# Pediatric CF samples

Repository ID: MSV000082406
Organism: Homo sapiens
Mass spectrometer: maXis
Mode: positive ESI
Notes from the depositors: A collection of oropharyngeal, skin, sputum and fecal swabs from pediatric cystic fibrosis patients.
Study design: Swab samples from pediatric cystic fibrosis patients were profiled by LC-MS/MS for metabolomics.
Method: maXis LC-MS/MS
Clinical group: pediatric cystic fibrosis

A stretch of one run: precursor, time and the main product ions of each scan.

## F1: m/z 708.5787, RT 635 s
++++ [over 70%]: 365.1346
+++ [30 to 70%]: 708.5794
++ [10 to 30%]: 366.1372; 283.2623; 227.1998
+ [up to 10%]: 705.5523; 367.1347; 311.2948

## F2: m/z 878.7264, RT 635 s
++++ [over 70%]: 309.2774
+++ [30 to 70%]: 878.7225; 561.4093
++ [10 to 30%]: 875.1148; 874.6080; 874.0932; 562.4139; 310.2774
+ [up to 10%]: 875.6635; 875.6072; 563.4187; 177.1109; 118.0934; 117.0908

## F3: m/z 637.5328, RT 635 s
++++ [over 70%]: 637.5375; 211.0924
+++ [30 to 70%]: 635.4647; 617.4538; 199.1703
++ [10 to 30%]: 635.5142; 618.4561; 200.1716
+ [up to 10%]: 634.4763; 325.1949; 309.2719; 285.2691; 212.0964; 107.0839

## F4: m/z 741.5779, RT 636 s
++++ [over 70%]: 741.5815
+++ [30 to 70%]: 739.5672; 309.2784
++ [10 to 30%]: 739.5010; 738.5795; 737.5820; 487.2943; 447.2881; 401.2302; 397.3781; 337.1041
+ [up to 10%]: 674.4400; 539.4327; 233.1750

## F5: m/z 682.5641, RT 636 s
++++ [over 70%]: 682.5675; 365.1337
+++ [30 to 70%]: 366.1369; 337.1033
++ [10 to 30%]: 338.1067
+ [up to 10%]: 680.5469; 679.5415; 411.3632; 367.1454; 284.2620; 283.2643; 225.0401; 199.1689; 177.1355

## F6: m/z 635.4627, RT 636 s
++++ [over 70%]: 211.0927
+++ [30 to 70%]: 635.4625; 633.4596; 617.4560; 283.2605
++ [10 to 30%]: 633.5182; 619.4665; 618.4577; 284.2673; 212.0973; 199.1691
+ [up to 10%]: 423.3593; 337.0988; 335.1819

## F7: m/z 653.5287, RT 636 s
++++ [over 70%]: 337.1033
++ [10 to 30%]: 653.5300; 651.5190; 338.1073
+ [up to 10%]: 339.1104

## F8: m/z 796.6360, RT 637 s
++++ [over 70%]: 796.6342
++ [10 to 30%]: 793.6132; 793.5826; 337.1054; 311.2941; 310.2764; 309.2765; 283.2620; 253.2116; 177.1146
+ [up to 10%]: 794.5670; 792.5681; 657.4600; 301.2190

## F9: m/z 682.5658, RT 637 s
++++ [over 70%]: 682.5659; 365.1354
+++ [30 to 70%]: 366.1387; 337.1020
++ [10 to 30%]: 338.1052
+ [up to 10%]: 679.5473; 401.2304; 367.1358; 359.0260; 285.2671; 199.1681

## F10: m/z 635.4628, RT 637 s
++++ [over 70%]: 617.4533; 283.2621; 211.0925
+++ [30 to 70%]: 635.4645; 633.4915; 633.4468; 284.2642
++ [10 to 30%]: 619.4662; 618.4580; 199.1700
+ [up to 10%]: 632.4288; 544.6816; 293.2452; 263.2494

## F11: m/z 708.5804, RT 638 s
++++ [over 70%]: 365.1351
+++ [30 to 70%]: 708.5815
++ [10 to 30%]: 366.1399
+ [up to 10%]: 705.4856; 312.2940; 311.2986; 283.2636; 227.1999

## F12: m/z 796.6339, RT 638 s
++++ [over 70%]: 796.6353
++ [10 to 30%]: 337.1039; 311.2866; 310.2819; 309.2711
+ [up to 10%]: 794.5322; 793.6875; 793.6024; 793.5402; 630.4555; 511.3192; 338.1122; 283.1775; 195.0965

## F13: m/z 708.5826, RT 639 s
++++ [over 70%]: 365.1348
+++ [30 to 70%]: 708.5803
++ [10 to 30%]: 366.1364; 283.2617
+ [up to 10%]: 706.5217; 705.5075; 367.1443; 357.1967; 311.2964; 308.2633

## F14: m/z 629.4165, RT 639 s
++++ [over 70%]: 283.2617
+++ [30 to 70%]: 629.4221
++ [10 to 30%]: 627.4677; 610.5757; 411.3620; 345.1963; 309.2756; 300.2892; 284.2668; 249.1093; 233.0753; 175.1470
+ [up to 10%]: 355.0717; 310.2857

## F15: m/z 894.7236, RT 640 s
++++ [over 70%]: 307.2609
+++ [30 to 70%]: 283.2616
++ [10 to 30%]: 894.7181; 323.2578
+ [up to 10%]: 892.7017; 891.6456; 853.5897; 407.3414; 309.2824; 308.2636; 284.2610; 234.1796; 179.1391; 175.1292

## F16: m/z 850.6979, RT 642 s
++++ [over 70%]: 307.2622
+++ [30 to 70%]: 850.6927; 308.2676; 283.2608
++ [10 to 30%]: 848.6786; 847.6681; 565.4215; 324.2599; 323.2563; 309.2780; 284.2711; 175.1298; 159.1190; 133.0871

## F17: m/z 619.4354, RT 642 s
++++ [over 70%]: 619.4389
+++ [30 to 70%]: 283.2587
++ [10 to 30%]: 617.4308; 307.2601; 269.2448; 227.1999; 209.0832; 195.0998; 141.1099; 109.0677
+ [up to 10%]: 361.2038; 307.1826; 203.1797; 195.1460

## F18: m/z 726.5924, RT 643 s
++++ [over 70%]: 726.5930
+ [up to 10%]: 724.6420; 724.5585; 723.5644; 679.4645; 554.3702; 447.2921; 438.2906; 409.2718; 285.2765; 284.2679; 283.2589; 163.0741; 157.1204

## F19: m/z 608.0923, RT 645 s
++++ [over 70%]: 606.4918; 605.5045
+++ [30 to 70%]: 605.4403; 563.3788; 505.3387; 447.2888; 389.2522; 117.0921
++ [10 to 30%]: 445.2754; 409.2659; 390.2498; 380.2450; 233.1753; 175.1412

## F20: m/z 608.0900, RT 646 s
++++ [over 70%]: 605.5084
+++ [30 to 70%]: 606.4908; 606.4343; 505.3285; 447.2895; 389.2516; 175.1357; 117.0920
++ [10 to 30%]: 563.3694; 233.1793; 211.0921; 186.1259; 137.1031; 115.0716

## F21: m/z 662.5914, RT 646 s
++++ [over 70%]: 283.2599
++ [10 to 30%]: 284.2668; 255.2346
+ [up to 10%]: 660.4935; 659.4783; 311.2940; 308.2660; 307.2608

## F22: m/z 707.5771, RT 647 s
++++ [over 70%]: 707.5782; 365.1347
++ [10 to 30%]: 366.1356; 309.2777
+ [up to 10%]: 705.5759; 311.2904; 310.2855; 283.2604

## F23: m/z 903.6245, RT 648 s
++++ [over 70%]: 903.6226; 901.1498; 900.6412
+++ [30 to 70%]: 901.6968; 901.6441; 901.5995; 900.1454; 737.5064; 679.4518; 563.3755; 389.2534; 273.1829; 215.1445; 175.1329

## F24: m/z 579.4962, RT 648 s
++++ [over 70%]: 579.4960
++ [10 to 30%]: 577.4454; 577.3898; 227.2039
+ [up to 10%]: 577.5309; 576.4763; 576.4303; 523.2468; 399.0740; 273.1849; 265.1429; 218.1319; 157.0986; 127.0760

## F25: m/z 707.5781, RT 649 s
++++ [over 70%]: 707.5776; 365.1341
++ [10 to 30%]: 366.1366
+ [up to 10%]: 705.5508; 705.4924; 367.3510; 367.1443; 311.2891; 310.2791; 309.2757; 283.2604; 183.1010

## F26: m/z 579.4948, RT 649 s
++++ [over 70%]: 579.4969
++ [10 to 30%]: 577.4675
+ [up to 10%]: 576.4266; 449.3380; 366.1425; 307.1873; 262.2520; 255.2398; 227.2040; 227.1440; 195.0941; 179.0691; 175.1137; 121.0984

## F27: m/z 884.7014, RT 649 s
++++ [over 70%]: 884.6972; 227.2002
++ [10 to 30%]: 882.6851; 881.6990; 881.6433; 880.6638; 228.2024; 175.1378; 149.1318
+ [up to 10%]: 397.3888; 359.2770; 201.1630; 133.0837; 117.0904

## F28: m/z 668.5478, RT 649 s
++++ [over 70%]: 668.5505
++ [10 to 30%]: 666.5477; 665.5578
+ [up to 10%]: 634.4687; 375.2171; 365.1379; 357.2021; 325.1643; 312.2899; 283.2644; 249.1127; 207.1756; 135.1198; 125.0963

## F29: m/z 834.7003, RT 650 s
++++ [over 70%]: 309.2773
+++ [30 to 70%]: 764.5661; 310.2812
++ [10 to 30%]: 834.7007; 765.5659
+ [up to 10%]: 832.6928; 831.6656; 831.6216; 831.5583; 652.5879; 323.2571; 309.2342; 227.1987; 109.1014

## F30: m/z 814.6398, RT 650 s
++++ [over 70%]: 814.6471; 812.6259; 811.6234
+++ [30 to 70%]: 634.5721
++ [10 to 30%]: 812.5630; 810.6293; 653.5890; 652.5780; 499.3419; 337.0981; 283.2593; 261.2136; 161.1339; 125.0972

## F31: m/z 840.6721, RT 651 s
++++ [over 70%]: 227.2005
+++ [30 to 70%]: 840.6649
++ [10 to 30%]: 228.2023
+ [up to 10%]: 838.6479; 837.6530; 795.5475; 553.3525; 525.3600; 502.3946; 359.2741; 337.1047; 311.2839; 251.1661; 177.1138

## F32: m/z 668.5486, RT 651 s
++++ [over 70%]: 668.5515
+++ [30 to 70%]: 665.5440
++ [10 to 30%]: 666.5613; 666.4892; 365.1406; 325.1957; 311.2878
+ [up to 10%]: 496.8225; 430.3358; 411.3612; 337.0984; 219.1143; 209.1195; 90.9777

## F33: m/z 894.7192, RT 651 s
++++ [over 70%]: 233.1756; 175.1320
+++ [30 to 70%]: 323.2591; 307.2657; 157.1208; 117.0897; 115.0746
++ [10 to 30%]: 894.7305; 892.6968; 465.3385; 407.3024; 367.2661; 308.2605; 291.2145

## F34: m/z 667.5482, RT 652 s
++++ [over 70%]: 667.5456
+++ [30 to 70%]: 664.5519
++ [10 to 30%]: 665.5406
+ [up to 10%]: 665.6083; 665.4950; 663.5479; 367.3575; 365.1349; 311.2896; 285.2725; 284.2672; 283.2637; 227.1282; 189.1286

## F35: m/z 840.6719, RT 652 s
++++ [over 70%]: 227.1995
+++ [30 to 70%]: 840.6655
++ [10 to 30%]: 228.2037
+ [up to 10%]: 838.6362; 836.6208; 643.4500; 525.3571; 365.1341; 310.2842; 136.1241; 133.1030; 119.0865; 111.1176; 109.1055

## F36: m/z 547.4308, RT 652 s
++++ [over 70%]: 547.4274; 291.1911; 199.1673
+++ [30 to 70%]: 337.1067; 319.2260; 227.1989
++ [10 to 30%]: 545.4479; 545.3641; 320.2270; 283.2590; 261.1547; 261.1056; 233.0781; 97.0659

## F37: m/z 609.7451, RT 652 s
++++ [over 70%]: 609.7451
+++ [30 to 70%]: 607.4643; 563.3796; 447.2923; 389.2499
++ [10 to 30%]: 505.3347; 496.3253; 438.2908; 380.2447; 331.2084; 291.2149; 175.1320; 157.1211; 117.0906

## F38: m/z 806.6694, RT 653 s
++++ [over 70%]: 307.2612; 283.2614
+++ [30 to 70%]: 323.2558; 308.2704
++ [10 to 30%]: 806.6684; 309.2736; 284.2650
+ [up to 10%]: 804.7014; 804.6378; 395.3248; 324.2620; 279.2314; 221.1357; 183.2076

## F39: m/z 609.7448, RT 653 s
++++ [over 70%]: 609.7419
+++ [30 to 70%]: 607.4582; 505.3343; 389.2488
++ [10 to 30%]: 563.3734; 447.2989; 438.2802; 410.2701; 409.7779; 409.2652; 407.3697; 331.2154; 233.1727; 175.1326

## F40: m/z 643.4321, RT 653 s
++++ [over 70%]: 643.4269
++ [10 to 30%]: 641.4899; 233.0739
+ [up to 10%]: 641.4265; 640.5432; 640.4951; 411.3659; 389.2229; 369.2224; 338.1040; 333.1682; 321.2354; 309.2760; 297.2509

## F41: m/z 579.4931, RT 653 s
++++ [over 70%]: 579.4954
++ [10 to 30%]: 577.4647; 577.4246
+ [up to 10%]: 577.3687; 365.1384; 337.1043; 282.2776; 160.1886; 137.1346; 133.0980; 130.0958; 106.0714; 95.0830; 83.0924

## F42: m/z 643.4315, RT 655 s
++++ [over 70%]: 643.4276
++ [10 to 30%]: 641.4846; 411.3592; 233.0738
+ [up to 10%]: 640.5461; 640.4730; 577.3892; 412.3488; 389.2318; 327.2274; 309.2735; 234.0753; 163.1496; 125.0970

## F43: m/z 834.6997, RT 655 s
++++ [over 70%]: 309.2780
++ [10 to 30%]: 834.7046; 765.5745; 764.5584; 310.2810
+ [up to 10%]: 832.6609; 831.6750; 831.6279; 549.4254; 548.4105; 365.1274; 353.3026; 315.2893; 311.2870

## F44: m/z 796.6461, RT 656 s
++++ [over 70%]: 227.1994
+++ [30 to 70%]: 796.6395
++ [10 to 30%]: 228.2020
+ [up to 10%]: 794.6462; 793.5268; 337.1028; 260.2392; 243.2147; 235.1334; 227.2294; 221.1390; 133.0877; 117.0951; 89.0605

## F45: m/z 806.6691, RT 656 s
++++ [over 70%]: 307.2626; 283.2633
+++ [30 to 70%]: 323.2543
++ [10 to 30%]: 806.6612; 315.2863; 309.2752; 308.2654; 133.0856
+ [up to 10%]: 804.6320; 803.6079; 337.1051; 327.2019; 284.2665; 89.0573

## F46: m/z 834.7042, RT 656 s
++++ [over 70%]: 309.2760
+++ [30 to 70%]: 764.5629; 310.2783
++ [10 to 30%]: 834.7001; 832.6177; 766.5670; 765.5662; 353.3040
+ [up to 10%]: 831.6105; 679.4673; 652.5899; 307.2569; 283.2636; 167.0612

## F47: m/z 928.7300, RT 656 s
++++ [over 70%]: 928.7285; 227.1975
++ [10 to 30%]: 926.6450; 925.7173; 925.6649; 764.5754; 615.4427; 359.2853
+ [up to 10%]: 674.5220; 337.0873; 279.1380; 228.1947; 210.1231; 127.1493

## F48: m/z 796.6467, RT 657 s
++++ [over 70%]: 227.1994
+++ [30 to 70%]: 796.6418
++ [10 to 30%]: 228.2025
+ [up to 10%]: 309.2816; 183.2117; 177.1143; 133.0840

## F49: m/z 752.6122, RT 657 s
++++ [over 70%]: 752.6069
+++ [30 to 70%]: 227.1996
+ [up to 10%]: 750.6091; 750.5290; 750.2019; 749.5192; 411.3945; 311.2784; 310.2911; 309.2770; 271.2273; 209.1166; 113.1315; 103.0777

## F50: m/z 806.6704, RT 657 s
++++ [over 70%]: 307.2619
+++ [30 to 70%]: 323.2566; 283.2614
++ [10 to 30%]: 309.2781; 308.2658
+ [up to 10%]: 804.6412; 803.6419; 803.5441; 802.6016; 289.2505; 284.2639; 183.2068; 135.1185; 133.0855

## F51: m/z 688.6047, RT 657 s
++++ [over 70%]: 309.2774
++ [10 to 30%]: 686.5244; 685.4979; 401.2315; 310.2780; 283.2617
+ [up to 10%]: 685.5719; 406.2238; 403.2414; 402.2294; 361.2389; 341.2686; 311.2915; 213.2227

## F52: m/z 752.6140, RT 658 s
++++ [over 70%]: 752.6061; 227.1992
++ [10 to 30%]: 228.2026
+ [up to 10%]: 750.6475; 749.6577; 749.6143; 749.5442; 312.2952; 311.2886; 309.2710; 283.2611; 277.2119; 229.2035; 177.1154

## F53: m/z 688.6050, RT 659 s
++++ [over 70%]: 309.2755
++ [10 to 30%]: 686.5021; 685.4926; 401.2273
+ [up to 10%]: 685.5787; 630.4670; 402.2360; 345.2426; 311.2888; 310.2861; 283.2560; 281.2424; 265.2661; 85.1055

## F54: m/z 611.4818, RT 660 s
++++ [over 70%]: 611.4824; 423.3597
+++ [30 to 70%]: 609.7448; 609.5051; 424.3615; 411.3586; 309.2805
++ [10 to 30%]: 609.4128; 608.4825; 323.2515; 309.1704; 283.2645; 267.1540; 229.1991

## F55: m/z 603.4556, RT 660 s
++++ [over 70%]: 603.4518; 319.1873; 227.1996
+++ [30 to 70%]: 601.4429; 317.1682
++ [10 to 30%]: 505.3211; 447.2847; 412.3682; 411.3706; 397.3832; 365.1306; 309.2763; 281.2430; 175.1283

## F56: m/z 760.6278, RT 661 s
++++ [over 70%]: 283.2614
+++ [30 to 70%]: 307.2612
++ [10 to 30%]: 758.5831; 757.5709; 323.2557
+ [up to 10%]: 445.2292; 324.2562; 315.2893; 309.2783; 308.2664; 284.2672; 177.1124; 133.0933; 123.1169

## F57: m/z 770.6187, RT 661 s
++++ [over 70%]: 770.6187
+++ [30 to 70%]: 768.6050; 767.5968
+ [up to 10%]: 767.6576; 766.5778; 745.1786; 643.4316; 411.3601; 337.0970; 285.2648; 284.2755; 283.2605; 260.2326; 175.1405

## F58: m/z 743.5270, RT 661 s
++++ [over 70%]: 309.2786
+++ [30 to 70%]: 562.5178
++ [10 to 30%]: 741.5787; 741.5418; 725.5723; 724.5657; 544.5087; 505.3361; 467.3097; 310.2748; 262.2562; 233.1765; 175.1324; 117.0913

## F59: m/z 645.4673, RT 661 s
++++ [over 70%]: 645.4661
++ [10 to 30%]: 643.5068; 643.4354; 371.2366; 335.1872; 333.1634; 283.2599; 233.0735; 189.1126
+ [up to 10%]: 439.3788; 363.2638; 337.0984; 331.1527; 227.1267

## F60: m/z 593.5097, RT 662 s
++++ [over 70%]: 593.5079
+++ [30 to 70%]: 591.4963
++ [10 to 30%]: 277.2120; 199.1657; 149.1116; 143.0837; 109.0642
+ [up to 10%]: 302.2101; 278.1427; 259.1658; 245.2285; 147.1241; 128.0783; 123.0414

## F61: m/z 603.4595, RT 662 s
++++ [over 70%]: 319.1876
+++ [30 to 70%]: 603.4608
++ [10 to 30%]: 601.5215; 601.4744; 601.4444; 447.2931; 365.1291; 320.1944; 317.1698; 309.2789; 307.1881; 227.2035
+ [up to 10%]: 600.4442; 210.1051

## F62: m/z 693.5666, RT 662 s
++++ [over 70%]: 693.5630
+++ [30 to 70%]: 691.5162
++ [10 to 30%]: 690.5323; 690.4982; 629.4425; 413.2833; 409.7730; 377.2312; 311.2879; 310.2810; 283.2520; 201.1260; 167.1111; 119.0860

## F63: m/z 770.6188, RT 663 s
++++ [over 70%]: 770.6205
+++ [30 to 70%]: 768.5977; 767.5948
++ [10 to 30%]: 284.2680
+ [up to 10%]: 767.5256; 766.5892; 411.3636; 395.3601; 337.1041; 313.2084; 287.1621; 283.2641; 278.2504; 260.2343

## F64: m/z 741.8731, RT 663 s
++++ [over 70%]: 739.6049; 562.5164; 309.2790; 175.1319
+++ [30 to 70%]: 724.5716; 621.4225; 544.5093; 447.2913; 389.2509; 233.1739; 157.1220; 117.0900
++ [10 to 30%]: 563.3785; 505.3311

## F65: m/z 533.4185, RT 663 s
++++ [over 70%]: 533.4166
++ [10 to 30%]: 283.2652
+ [up to 10%]: 531.3760; 365.1531; 354.0745; 337.1112; 282.2819; 261.2194; 234.1357; 203.1845; 169.1626; 149.1314; 147.0918; 137.1354

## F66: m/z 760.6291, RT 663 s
++++ [over 70%]: 283.2635
+++ [30 to 70%]: 757.5734; 323.2555; 307.2624
++ [10 to 30%]: 760.6184; 758.5884
+ [up to 10%]: 445.2299; 337.1010; 324.2572; 310.2864; 309.2774; 308.2679; 284.2607; 133.0862

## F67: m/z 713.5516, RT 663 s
++++ [over 70%]: 713.5596; 323.2562
+++ [30 to 70%]: 710.5931; 228.2039
++ [10 to 30%]: 711.5653; 711.5180; 709.5950; 699.5921; 645.4566; 643.4407; 317.2123; 279.2290; 227.2007; 135.1155

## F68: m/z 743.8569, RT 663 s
++++ [over 70%]: 309.2781
++ [10 to 30%]: 741.5620; 562.5247; 447.2909; 389.2473; 310.2849; 233.1737; 175.1305; 117.0908
+ [up to 10%]: 724.5724; 563.5203; 563.3708; 262.2525; 115.0759

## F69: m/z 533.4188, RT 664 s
++++ [over 70%]: 533.4141
++ [10 to 30%]: 531.3948; 283.2646
+ [up to 10%]: 490.3655; 367.3557; 287.0086; 284.2564; 237.1113; 229.1581; 218.1955; 202.1107; 195.1722; 95.0844; 90.9739

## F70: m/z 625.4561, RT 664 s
++++ [over 70%]: 623.5222
+++ [30 to 70%]: 623.4691; 447.2902
++ [10 to 30%]: 622.4833; 611.4155; 563.3724; 448.3070; 371.2307; 331.2106; 323.2536; 279.1520; 233.1779; 175.1304; 117.0897

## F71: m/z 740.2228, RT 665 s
++++ [over 70%]: 738.6033; 175.1307; 117.0896
+++ [30 to 70%]: 737.5102; 679.4593; 544.5103; 505.3308; 447.2997; 360.2561; 331.2286; 291.2126; 233.1752; 227.1985
++ [10 to 30%]: 244.1686

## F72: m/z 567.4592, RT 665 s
++++ [over 70%]: 567.4578
++ [10 to 30%]: 282.2779
+ [up to 10%]: 564.4891; 499.4097; 412.3606; 411.3693; 397.3765; 383.3270; 371.2962; 310.3120; 226.9538; 193.0796; 149.0940; 138.0882

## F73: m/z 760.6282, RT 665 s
++++ [over 70%]: 283.2614
+++ [30 to 70%]: 758.5811; 757.5803; 323.2553; 307.2628
++ [10 to 30%]: 324.2624
+ [up to 10%]: 465.3736; 446.2333; 445.2339; 337.1044; 309.2794; 308.2660; 284.2614; 283.1735

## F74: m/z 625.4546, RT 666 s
++++ [over 70%]: 623.4633
+++ [30 to 70%]: 623.5238
++ [10 to 30%]: 625.4503; 621.4152; 563.3788; 447.2913; 389.2514; 323.2574; 175.1358; 117.0918
+ [up to 10%]: 505.3303; 446.2756; 337.1042; 313.1977

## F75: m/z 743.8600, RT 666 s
++++ [over 70%]: 309.2768
++ [10 to 30%]: 741.5784; 679.4626; 621.4178; 563.3810; 505.3389; 447.2911; 409.2667; 310.2797; 233.1739; 175.1306; 117.0896
+ [up to 10%]: 741.5221; 291.2160

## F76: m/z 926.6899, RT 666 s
++++ [over 70%]: 926.6978; 233.1759
+++ [30 to 70%]: 924.7609; 923.0136; 922.0193; 679.4785; 563.3758; 175.1313; 117.0907
++ [10 to 30%]: 924.6973; 621.4147; 505.3513; 407.2924; 302.2118

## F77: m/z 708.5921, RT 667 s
++++ [over 70%]: 365.1340; 227.1998
+++ [30 to 70%]: 708.5852
++ [10 to 30%]: 366.1368; 228.2020
+ [up to 10%]: 706.5297; 312.2942

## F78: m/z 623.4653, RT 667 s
++++ [over 70%]: 623.4641
++ [10 to 30%]: 621.4995; 563.3784; 397.3655; 395.3699; 291.2163; 233.1726; 211.0916; 175.1312; 117.0903; 115.0744
+ [up to 10%]: 620.5199; 445.2726; 227.1966

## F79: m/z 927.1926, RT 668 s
++++ [over 70%]: 927.1900; 233.1755; 175.1334
+++ [30 to 70%]: 737.4955; 465.3388; 331.2296; 291.2171; 273.1882; 206.1346; 159.1359; 157.1222; 133.0829; 117.0898; 115.0776

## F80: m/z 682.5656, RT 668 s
++++ [over 70%]: 682.5667
+++ [30 to 70%]: 365.1354; 337.1033
++ [10 to 30%]: 680.5496; 679.5496; 366.1386
+ [up to 10%]: 645.4499; 367.1404; 339.1149; 338.1054; 284.2696; 283.2631

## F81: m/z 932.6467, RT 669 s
++++ [over 70%]: 932.6493; 929.6621
+++ [30 to 70%]: 930.6614; 930.1634; 929.1750; 244.1645
++ [10 to 30%]: 737.4975; 563.3875; 291.2197; 273.1852; 233.1732; 186.1250; 175.1329; 117.0916

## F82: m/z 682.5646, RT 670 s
++++ [over 70%]: 682.5659
+++ [30 to 70%]: 365.1344
++ [10 to 30%]: 680.5471; 679.5464; 366.1389; 338.1064; 337.1035
+ [up to 10%]: 367.1418; 339.1082; 284.2656; 283.2628

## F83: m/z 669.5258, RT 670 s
++++ [over 70%]: 669.5239
++ [10 to 30%]: 667.5335; 666.5600
+ [up to 10%]: 666.2017; 505.3393; 473.3524; 365.1421; 325.1998; 324.2561; 323.2592; 311.2914; 307.2620; 283.2578; 111.0848

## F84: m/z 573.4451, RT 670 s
++++ [over 70%]: 411.3618; 261.1438
+++ [30 to 70%]: 573.4427; 412.3649
++ [10 to 30%]: 337.1038; 283.2636; 262.1478
+ [up to 10%]: 571.3854; 365.1355; 311.2874; 269.2472; 259.1921; 165.1080; 79.0551

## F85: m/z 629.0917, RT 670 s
++++ [over 70%]: 283.2618
++ [10 to 30%]: 629.0928; 307.2625
+ [up to 10%]: 626.4954; 621.4165; 563.3719; 505.3359; 447.2918; 389.2498; 323.2555; 308.2648; 284.2645; 233.1689; 175.1334

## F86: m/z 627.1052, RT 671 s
++++ [over 70%]: 624.5220; 623.5215; 447.2913
+++ [30 to 70%]: 625.5055; 621.4200; 563.3683; 505.3321; 389.2495; 323.2557; 307.2601; 233.1724; 175.1308; 117.0894
++ [10 to 30%]: 291.2125

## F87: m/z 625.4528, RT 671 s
++++ [over 70%]: 623.5211
++ [10 to 30%]: 623.4632; 621.4205; 563.3794; 505.3359; 447.2926; 389.2484; 323.2575; 233.1734; 175.1315
+ [up to 10%]: 467.3069; 331.2056; 117.0898; 115.0760

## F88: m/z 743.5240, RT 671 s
++++ [over 70%]: 309.2758
+++ [30 to 70%]: 233.1750
++ [10 to 30%]: 741.5457; 737.5041; 621.4166; 563.3757; 562.5120; 505.3331; 447.2891; 438.2898; 389.2602; 291.2129; 175.1340; 117.0920

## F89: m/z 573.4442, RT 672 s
++++ [over 70%]: 411.3633
+++ [30 to 70%]: 283.2623; 261.1445
++ [10 to 30%]: 571.4330; 412.3643; 365.1406; 337.1061; 319.2263; 269.2456; 261.1090; 137.1313
+ [up to 10%]: 571.4711; 366.1495; 177.1610

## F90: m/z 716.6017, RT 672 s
++++ [over 70%]: 283.2614
+++ [30 to 70%]: 713.5542; 307.2603
++ [10 to 30%]: 714.5579; 323.2548
+ [up to 10%]: 713.4998; 421.3480; 325.2661; 324.2567; 309.2740; 308.2661; 245.2265

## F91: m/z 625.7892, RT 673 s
++++ [over 70%]: 623.5218
++ [10 to 30%]: 621.4166; 563.3743; 505.3335; 447.2914; 389.2473; 323.2576; 233.1721; 186.1241; 175.1324; 157.1231; 117.0905
+ [up to 10%]: 438.7913; 380.2432
